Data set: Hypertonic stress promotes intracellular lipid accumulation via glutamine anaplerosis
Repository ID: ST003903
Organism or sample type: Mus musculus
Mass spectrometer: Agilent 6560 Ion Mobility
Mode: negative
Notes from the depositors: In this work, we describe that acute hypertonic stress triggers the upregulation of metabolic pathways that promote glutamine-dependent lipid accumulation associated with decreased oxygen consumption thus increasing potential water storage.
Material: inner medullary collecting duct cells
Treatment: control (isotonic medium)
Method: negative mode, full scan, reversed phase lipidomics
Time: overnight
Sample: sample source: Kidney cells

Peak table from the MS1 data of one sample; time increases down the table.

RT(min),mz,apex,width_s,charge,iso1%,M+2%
11.77,305.0057,1.1e4,10,-,-,-
11.77,792.5336,1.1e4,16,-,-,-
11.77,649.0333,1.0e4,64,-,-,-
11.77,461.0180,1.0e4,49,-,-,-
11.77,567.0247,9.9e3,66,-,-,-
11.77,411.0120,9.8e3,62,-,-,-
11.77,429.0138,9.7e3,30,-,-,-
11.77,805.0472,9.5e3,66,-,-,-
11.77,839.0505,9.2e3,69,-,-,-
11.77,265.0075,8.8e3,12,-,-,-
11.77,781.0460,8.5e3,68,-,-,-
11.77,853.0508,8.4e3,60,-,-,-
11.77,624.5643,8.2e3,33,-,-,-
11.77,853.6767,8.2e3,5,-,-,-
11.77,931.0582,7.6e3,62,-,-,-
11.79,363.0082,1.3e4,66,-,-,-
11.79,637.0329,1.1e4,66,-,-,-
11.79,247.0001,1.1e4,64,-,-,-
11.79,511.0220,1.1e4,66,-,-,-
11.79,581.0252,1.1e4,66,-,-,-
11.79,629.0318,1.1e4,67,-,-,-
11.79,727.0392,1.1e4,67,-,-,-
11.79,533.0206,1.1e4,12,-,-,-
11.79,625.0321,1.0e4,63,-,-,-
11.79,613.0288,1.0e4,67,-,-,-
11.79,284.9998,1.0e4,67,-,-,-
11.79,403.0112,1.0e4,66,-,-,-
11.79,535.0225,1.0e4,66,-,-,-
11.79,587.0281,1.0e4,66,-,-,-
11.79,755.0424,1.0e4,67,-,-,-
11.79,230.9869,1.0e4,39,-,-,-
11.79,493.0203,9.9e3,66,-,-,-
11.79,703.0396,9.6e3,68,-,-,-
11.79,771.0454,9.5e3,49,-,-,-
11.79,797.0478,9.5e3,67,-,-,-
11.79,763.0446,8.9e3,45,-,-,-
11.79,327.0049,8.5e3,32,-,-,-
11.79,857.0512,8.5e3,68,-,-,-
11.79,947.0593,7.6e3,40,-,-,-
11.80,423.0106,1.4e4,66,-,-,-
11.80,391.0066,1.3e4,64,-,-,-
11.80,357.0047,1.3e4,62,-,-,-
11.80,269.0008,1.3e4,66,-,-,-
11.80,437.0166,1.2e4,65,-,-,-
11.80,371.0098,1.2e4,64,-,-,-
11.80,583.0284,1.1e4,64,-,-,-
11.80,244.9845,1.1e4,26,-,-,-
11.80,503.0203,1.1e4,58,-,-,-
11.80,619.0306,1.0e4,66,-,-,-
11.80,499.0186,1.0e4,47,-,-,-
11.80,753.0438,1.0e4,68,-,-,-
11.80,336.9993,9.9e3,14,-,-,-
11.80,603.0297,9.8e3,64,-,-,-
11.80,689.0380,9.7e3,68,-,-,-
11.80,409.0105,9.6e3,61,-,-,-
11.80,729.0411,9.6e3,67,-,-,-
11.80,585.0276,9.6e3,63,-,-,-
11.80,407.0111,9.5e3,36,-,-,-
11.80,801.0477,9.4e3,39,-,-,-
11.80,180.9909,9.3e3,40,-,-,-
11.80,795.0468,8.9e3,67,-,-,-
11.80,245.0023,8.6e3,18,-,-,-
11.80,955.0605,8.1e3,52,-,-,-
11.80,311.0039,7.9e3,23,-,-,-
11.80,889.0562,7.8e3,66,-,-,-
11.80,943.0599,7.8e3,61,-,-,-
11.80,710.4755,7.8e3,5,-,-,-
11.82,770.5105,1.7e4,19,-,-,-
11.82,291.0051,1.5e4,55,-,-,-
11.82,868.5385,1.3e4,37,-,-,-
11.82,309.0008,1.3e4,64,-,-,-
11.82,299.0013,1.2e4,44,-,-,-
11.82,523.0217,1.2e4,65,-,-,-
11.82,537.0221,1.2e4,67,-,-,-
11.82,579.0274,1.1e4,67,-,-,-
11.82,479.0198,1.1e4,66,-,-,-
11.82,297.0008,1.1e4,54,-,-,-
11.82,449.0146,1.1e4,66,-,-,-
11.82,365.0104,1.1e4,44,-,-,-
11.82,471.0166,1.1e4,59,-,-,-
11.82,817.5243,1.1e4,7,-,-,-
11.82,349.0058,1.0e4,64,-,-,-
11.82,489.0188,1.0e4,65,-,-,-
11.82,451.0156,1.0e4,34,-,-,-
11.82,675.0361,1.0e4,67,-,-,-
11.82,555.0242,1.0e4,65,-,-,-
11.82,659.0344,1.0e4,66,-,-,-
11.82,665.0349,1.0e4,36,-,-,-
11.82,485.0172,9.9e3,35,-,-,-
11.82,751.0427,9.7e3,56,-,-,-
11.82,723.0399,9.5e3,65,-,-,-
11.82,375.0039,9.3e3,44,-,-,-
11.82,789.0456,9.3e3,52,-,-,-
11.82,219.0037,8.9e3,9,-,-,-
11.82,835.0504,8.8e3,64,-,-,-
11.82,871.0520,8.6e3,39,-,-,-
11.82,831.0504,8.6e3,66,-,-,-
11.82,218.9879,8.4e3,44,-,-,-
11.82,220.9852,8.3e3,35,-,-,-
11.82,929.0575,8.1e3,63,-,-,-
11.82,285.2062,8.1e3,57,-,-,-
11.82,911.0570,7.9e3,64,-,-,-
11.82,901.0556,7.7e3,65,-,-,-
11.84,239.0591,1.6e4,8,-,-,-
11.84,165.0399,1.5e4,7,-,-,-
11.84,259.0008,1.4e4,51,-,-,-
11.84,339.0071,1.3e4,65,-,-,-
11.84,549.0223,1.2e4,65,-,-,-
11.84,369.0058,1.2e4,66,-,-,-
11.84,355.0113,1.2e4,65,-,-,-
11.84,477.0195,1.2e4,67,-,-,-
11.84,254.9871,1.1e4,25,-,-,-
11.84,541.0251,1.1e4,41,-,-,-
11.84,513.0215,1.1e4,66,-,-,-
11.84,192.9906,1.1e4,62,-,-,-
11.84,711.0397,1.1e4,67,-,-,-
11.84,641.0341,1.1e4,67,-,-,-
11.84,575.0278,1.0e4,65,-,-,-
11.84,361.0088,1.0e4,52,-,-,-
11.84,295.0017,9.9e3,20,-,-,-
11.84,677.0351,9.9e3,67,-,-,-
11.84,539.0249,9.8e3,65,-,-,-
11.84,685.0387,9.4e3,68,-,-,-
11.84,631.0300,9.0e3,66,-,-,-
11.84,292.9988,8.7e3,45,-,-,-
11.84,845.0508,8.3e3,69,-,-,-
11.84,1194.9218,8.2e3,50,-,-,-
11.84,369.0333,7.8e3,8,-,-,-
11.85,313.0778,1.8e4,8,-,-,-
11.85,547.0242,1.3e4,67,-,-,-
11.85,431.0133,1.2e4,8,-,-,-
11.85,231.0035,9.7e3,23,-,-,-
11.85,653.0354,9.6e3,67,-,-,-
11.85,671.0372,9.4e3,67,-,-,-
11.85,303.0002,9.4e3,29,-,-,-
11.85,793.0465,9.4e3,66,-,-,-
11.85,887.0545,8.6e3,59,-,-,-
11.85,608.5686,8.4e3,36,-,-,-
11.85,241.0047,8.3e3,14,-,-,-
11.85,216.9913,8.3e3,36,-,-,-
11.85,939.0581,7.6e3,59,-,-,-
11.87,838.5613,2.1e4,16,1,62,-
11.87,433.0126,1.3e4,38,-,-,-
11.87,445.0154,1.2e4,62,-,-,-
11.87,473.0157,1.1e4,66,-,-,-
11.87,691.0370,1.1e4,67,-,-,-
11.87,491.0197,1.0e4,66,-,-,-
11.87,407.0097,9.7e3,35,-,-,-
11.87,899.0558,7.8e3,62,-,-,-
11.87,255.0044,7.7e3,15,-,-,-
11.89,467.0157,1.1e4,64,-,-,-
11.89,347.0063,9.8e3,50,-,-,-
11.89,651.0340,9.8e3,68,-,-,-
11.89,769.0458,9.2e3,67,-,-,-
11.89,847.0523,8.5e3,69,-,-,-
11.89,837.0497,8.2e3,68,-,-,-
11.89,327.0007,8.0e3,13,-,-,-
11.89,724.4946,7.6e3,4,-,-,-
11.90,839.5052,1.6e4,8,-,-,-
11.90,739.0422,9.3e3,64,-,-,-
11.90,740.5250,8.6e3,11,-,-,-
11.90,937.0585,7.6e3,64,-,-,-
11.92,431.0113,1.1e4,29,-,-,-
11.92,673.0365,1.1e4,66,-,-,-
11.92,695.0353,9.6e3,69,-,-,-
11.92,863.0542,8.6e3,66,-,-,-
11.92,273.0064,8.0e3,18,-,-,-
11.94,1577.0807,1.2e4,5,1,95,-
11.94,709.0382,1.0e4,70,-,-,-
11.94,809.0479,9.4e3,64,-,-,-
11.94,644.4651,9.4e3,5,-,-,-
11.94,719.0411,9.4e3,69,-,-,-
11.94,617.0308,9.1e3,67,-,-,-
11.94,897.0553,8.1e3,70,-,-,-
11.95,1658.1256,1.1e4,4,1,85,78
11.95,721.6322,8.9e3,37,-,-,-
11.97,563.5392,2.1e4,23,1,42,-
11.97,1634.1162,1.7e4,7,1,98,54
11.97,1603.0937,1.4e4,20,1,70,66
11.97,305.0001,8.8e3,6,-,-,-
11.97,953.0597,8.1e3,44,-,-,-
11.99,867.5447,1.1e4,9,-,-,-
11.99,735.0422,9.6e3,69,-,-,-
11.99,849.5599,8.6e3,13,-,-,-
11.99,778.5489,8.0e3,29,-,-,-
12.00,821.5247,1.2e4,13,1,63,-
12.00,473.3994,8.8e3,6,-,-,-
12.02,700.4926,1.7e4,20,1,48,-
12.02,670.4814,1.1e4,24,-,-,-
12.02,651.5884,1.1e4,29,-,-,-
12.02,264.9947,8.8e3,11,-,-,-
12.02,891.0550,8.5e3,61,-,-,-
12.04,841.5211,1.7e4,20,-,-,-
12.04,830.4996,1.4e4,6,-,-,-
12.04,944.5618,1.1e4,7,-,-,-
12.04,463.0158,1.0e4,20,-,-,-
12.04,687.4791,8.8e3,5,-,-,-
12.04,921.0569,8.3e3,68,-,-,-
12.04,841.0518,8.2e3,65,-,-,-
12.04,873.0528,8.1e3,68,-,-,-
12.05,508.4763,1.2e4,10,-,-,-
12.05,563.0201,9.8e3,6,-,-,-
12.07,467.4455,8.0e3,26,-,-,-
12.07,185.0814,7.6e3,15,-,-,-
12.07,1634.0837,7.6e3,5,-,-,-
12.09,937.5418,8.9e3,6,-,-,-
12.09,461.0153,8.9e3,19,-,-,-
12.09,829.0497,7.9e3,11,-,-,-
12.09,646.4808,7.6e3,4,-,-,-
12.10,1546.1015,8.2e3,5,-,-,-
12.12,1530.0777,2.0e4,8,1,81,45
12.12,1496.0864,1.9e4,8,1,90,51
12.12,534.4887,1.6e4,7,-,-,-
12.12,1504.0688,1.4e4,8,1,88,-
12.12,1572.1167,1.3e4,7,1,84,-
12.12,1529.0790,7.8e3,7,-,-,-
12.14,1601.0847,2.1e4,12,1,90,-
12.14,1611.1036,1.6e4,6,1,89,58
12.14,1627.0986,9.7e3,16,1,72,-
12.15,1481.0890,1.9e4,6,-,-,-
12.15,735.6465,7.8e3,48,-,-,-
12.17,751.5170,1.5e4,7,-,-,-
12.17,902.5895,1.2e4,16,1,64,-
12.17,1541.0975,1.1e4,7,1,83,-
12.17,1488.0641,1.0e4,5,1,143,106
12.17,737.0416,9.6e3,68,-,-,-
12.17,819.0484,8.6e3,68,-,-,-
12.19,637.5748,1.7e4,38,1,47,-
12.19,789.0457,9.4e3,13,-,-,-
12.19,848.5703,9.2e3,8,-,-,-
12.19,335.0003,9.2e3,12,-,-,-
12.19,821.0488,8.9e3,64,-,-,-
12.19,330.9984,8.8e3,9,-,-,-
12.19,827.0491,8.7e3,57,-,-,-
12.19,457.0143,8.5e3,14,-,-,-
12.19,913.0574,7.9e3,59,-,-,-
12.19,771.0411,7.6e3,20,-,-,-
12.20,677.6070,1.5e4,32,1,51,-
12.20,565.5520,1.0e4,13,-,-,-
12.20,747.0424,9.8e3,32,-,-,-
12.20,361.0076,9.5e3,9,-,-,-
12.20,301.0033,8.9e3,19,-,-,-
12.20,763.0436,8.3e3,18,-,-,-
12.20,879.0533,8.1e3,66,-,-,-
12.20,877.0531,7.8e3,10,-,-,-
12.20,274.9998,7.8e3,7,-,-,-
12.22,822.5626,2.1e4,11,-,-,-
12.22,593.4083,1.4e4,58,-,-,-
12.22,305.0007,9.0e3,12,-,-,-
12.22,851.0490,8.9e3,17,-,-,-
12.22,593.0330,8.5e3,11,-,-,-
12.22,663.5919,8.2e3,33,-,-,-
12.22,481.4611,7.7e3,8,-,-,-
12.22,231.0030,7.7e3,12,-,-,-
12.24,784.5257,1.7e4,8,-,-,-
12.24,657.0347,9.5e3,37,-,-,-
12.24,563.0239,9.2e3,16,-,-,-
12.24,775.0437,8.9e3,7,-,-,-
12.24,259.0009,8.5e3,11,-,-,-
12.24,369.0025,8.3e3,13,-,-,-
12.24,721.6343,7.6e3,14,-,-,-
12.24,1194.9220,7.6e3,7,-,-,-
12.25,593.5496,2.0e4,11,1,42,-
12.25,906.6140,1.5e4,7,1,52,-
12.25,679.6065,7.7e3,13,-,-,-
12.25,672.4955,7.6e3,16,-,-,-
12.27,1641.0933,1.9e4,6,1,83,-
12.27,1446.0705,9.5e3,4,-,-,-
12.29,1608.1180,2.2e4,6,1,100,78
12.29,1565.0648,1.8e4,6,1,93,-
12.29,1667.1080,1.6e4,7,1,100,60
12.30,673.4826,1.7e4,11,1,48,-
12.30,920.5623,1.5e4,9,1,56,-
12.30,1634.1307,1.5e4,6,1,110,65
12.30,635.5477,1.2e4,6,-,-,-
12.30,144.9916,9.3e3,11,-,-,-
12.30,1382.8140,8.9e3,5,1,88,-
12.30,1506.0841,7.9e3,14,-,-,-
12.32,705.5150,1.9e4,6,-,-,-
12.32,691.5078,1.4e4,14,-,-,-
12.32,768.5252,1.2e4,18,-,-,-
12.34,1444.0444,1.1e4,4,1,102,-
12.34,1520.0793,9.9e3,7,1,94,-
12.35,662.4758,1.6e4,7,1,46,-
12.35,700.5104,9.0e3,11,-,-,-
12.35,1546.0879,8.3e3,8,-,-,-
12.37,1547.0933,1.6e4,9,-,-,-
12.37,792.5438,1.4e4,30,-,-,-
12.37,1611.1339,1.4e4,12,1,59,-
12.37,731.5299,1.2e4,8,-,-,-
12.37,849.5634,1.2e4,13,-,-,-
12.38,806.4954,9.5e3,6,-,-,-
12.42,737.5362,1.2e4,12,-,-,-
12.43,1576.0724,9.1e3,17,-,-,-
12.43,1476.1309,8.9e3,4,-,-,-
12.45,1522.0777,2.3e4,19,1,96,-
12.45,1538.1062,2.3e4,14,1,79,-
12.45,722.6167,2.0e4,10,1,52,-
12.45,1502.1446,1.2e4,8,1,98,-
12.45,1651.0788,1.2e4,6,1,99,60
12.45,1520.2722,1.1e4,6,1,93,-
12.47,1417.0728,1.8e4,9,1,84,45
12.47,850.6205,1.8e4,9,-,-,-
12.47,832.5593,8.4e3,5,-,-,-
12.48,1516.1853,2.0e4,12,1,35,-
12.48,1512.0623,1.1e4,4,1,94,62
12.48,1601.0658,1.1e4,8,1,110,-
12.48,675.5348,1.0e4,7,1,57,-
12.48,848.5445,9.4e3,16,-,-,-
12.50,1494.0314,2.2e4,5,1,113,-
12.50,698.5558,2.0e4,8,1,49,-
12.50,1564.1176,1.8e4,14,1,85,-
12.50,1462.0270,1.5e4,8,1,99,-
12.50,1475.0851,1.3e4,14,1,114,-
12.50,1583.0557,9.0e3,5,-,-,-
12.50,1599.1778,7.6e3,6,1,88,-
12.52,1567.0840,2.1e4,13,1,88,50
12.52,1609.0681,1.5e4,8,1,115,-
12.52,1520.0571,1.2e4,6,1,95,-
12.52,723.5300,7.7e3,5,-,-,-
12.53,824.5787,2.3e4,10,-,-,-
12.53,798.5579,1.7e4,12,-,-,-
12.55,721.5013,1.9e4,8,-,-,-
12.55,1577.0764,1.1e4,21,1,74,-
12.55,585.4840,8.9e3,4,-,-,-
12.57,522.4889,2.3e4,7,1,37,-
12.57,1271.0141,1.2e4,5,-,-,-
12.57,1603.0964,9.2e3,26,1,64,-
12.57,1636.0903,9.0e3,15,-,-,-
12.57,840.5164,8.9e3,6,-,-,-
12.58,1420.0377,1.8e4,17,1,87,45
12.58,930.5422,8.8e3,10,-,-,-
12.60,794.5356,2.2e4,16,1,53,-
12.60,815.5050,2.0e4,12,-,-,-
12.60,1611.0896,1.2e4,11,-,-,-
12.62,661.5569,1.7e4,17,1,54,-
12.63,743.5411,2.0e4,26,-,-,-
12.63,1464.0514,1.4e4,31,-,-,-
12.63,649.5588,1.0e4,6,-,-,-
12.63,657.0345,7.6e3,32,-,-,-
12.65,1540.1049,1.3e4,20,-,-,-
12.65,904.5818,1.1e4,16,-,-,-
12.65,1622.1354,1.1e4,19,-,-,-
12.65,895.5685,7.9e3,5,-,-,-
12.65,711.0385,7.7e3,42,-,-,-
12.65,547.0208,7.6e3,8,-,-,-
12.67,1524.0853,1.4e4,26,1,69,-
12.67,726.5096,1.3e4,8,1,56,-
12.67,1566.1146,1.2e4,25,1,73,-
12.67,1489.0578,9.0e3,12,-,-,-
12.67,423.0096,8.3e3,24,-,-,-
12.67,807.0483,8.0e3,31,-,-,-
12.67,747.0423,7.9e3,43,-,-,-
12.68,1646.1250,1.4e4,24,1,59,-
12.68,313.0779,1.1e4,5,-,-,-
12.68,842.5286,1.1e4,8,-,-,-
12.68,1549.0956,8.2e3,18,-,-,-
12.68,451.0110,8.0e3,11,-,-,-
12.68,515.0165,7.8e3,20,-,-,-
12.68,889.0531,7.6e3,18,-,-,-
12.68,811.0489,7.6e3,16,-,-,-
12.70,165.0402,2.2e4,7,-,-,-
12.70,239.0592,1.5e4,6,-,-,-
12.70,841.5212,1.1e4,13,-,-,-
12.70,395.0103,9.6e3,12,-,-,-
12.70,483.0164,8.6e3,35,-,-,-
12.70,591.0292,8.4e3,50,-,-,-
12.70,481.0154,8.0e3,22,-,-,-
12.70,515.0215,8.0e3,15,-,-,-
12.70,645.0295,8.0e3,23,-,-,-
12.70,629.0299,7.9e3,50,-,-,-
12.70,593.0293,7.8e3,52,-,-,-
12.70,583.0278,7.8e3,30,-,-,-
12.70,363.0086,7.8e3,21,-,-,-
12.70,417.0106,7.7e3,16,-,-,-
12.70,701.0378,7.6e3,40,-,-,-
12.70,930.5748,7.6e3,4,-,-,-
12.70,627.0296,7.6e3,26,-,-,-
12.72,612.5203,1.4e4,17,-,-,-
12.72,832.5120,9.7e3,24,-,-,-
12.72,473.0154,9.0e3,17,-,-,-
12.72,405.0139,9.0e3,17,-,-,-
12.72,381.0079,8.7e3,20,-,-,-
12.72,547.0245,8.5e3,37,-,-,-
12.72,319.0021,8.4e3,52,-,-,-
12.72,204.9905,8.4e3,15,-,-,-
12.72,511.0202,8.2e3,28,-,-,-
12.72,661.0339,8.0e3,53,-,-,-
12.72,391.0072,8.0e3,32,-,-,-
12.72,599.0289,8.0e3,21,-,-,-
12.72,607.0304,8.0e3,31,-,-,-
12.72,865.0506,8.0e3,19,-,-,-
12.72,647.0340,7.9e3,27,-,-,-
12.72,411.0106,7.9e3,14,-,-,-
12.72,487.0182,7.8e3,40,-,-,-
12.72,509.0213,7.8e3,22,-,-,-
12.72,359.0031,7.7e3,16,-,-,-
12.72,437.0161,7.7e3,16,-,-,-
12.72,765.0446,7.7e3,25,-,-,-
12.72,797.0482,7.6e3,17,-,-,-
